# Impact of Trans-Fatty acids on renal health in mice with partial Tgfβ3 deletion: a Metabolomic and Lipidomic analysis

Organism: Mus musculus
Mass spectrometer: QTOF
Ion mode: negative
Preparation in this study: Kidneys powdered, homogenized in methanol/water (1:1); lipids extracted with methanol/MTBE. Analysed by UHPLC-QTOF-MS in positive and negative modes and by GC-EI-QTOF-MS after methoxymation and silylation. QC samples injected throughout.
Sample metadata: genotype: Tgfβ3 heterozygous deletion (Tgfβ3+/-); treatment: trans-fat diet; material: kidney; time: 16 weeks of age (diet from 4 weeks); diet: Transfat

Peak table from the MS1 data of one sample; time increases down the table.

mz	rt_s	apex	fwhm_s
926.510	1002	1.0e3	27
948.592	1003	2.3e3	30
738.369	1003	9.9e2	10
201.896	1003	9.4e2	7
844.650	1004	3.6e3	12
729.473	1004	1.6e3	19
897.564	1005	1.0e3	6
748.398	1006	1.9e3	15
798.646	1006	1.7e3	14
845.653	1007	1.7e3	13
814.549	1007	1.3e3	29
780.492	1008	3.4e3	23
754.559	1008	1.5e3	34
790.383	1009	2.5e3	28
754.493	1009	2.3e3	21
145.897	1009	1.0e3	41
187.941	1009	9.9e2	9
788.385	1010	3.4e3	28
874.602	1010	2.7e3	20
1032.719	1010	1.8e3	14
751.493	1010	1.6e3	22
795.466	1010	1.6e3	21
785.437	1010	1.4e3	20
1010.551	1010	1.1e3	42
117.931	1010	1.0e3	12
932.598	1011	2.6e3	41
765.514	1012	2.0e3	25
876.676	1013	1.8e3	14
967.546	1013	1.0e3	24
976.574	1013	9.5e2	43
631.964	1013	9.4e2	9
803.489	1014	3.6e3	17
794.463	1014	2.8e3	22
824.413	1014	2.1e3	19
902.601	1014	1.5e3	41
822.414	1015	3.7e3	20
832.442	1015	3.5e3	18
777.489	1015	2.6e3	17
812.386	1015	2.0e3	17
818.463	1015	1.6e3	23
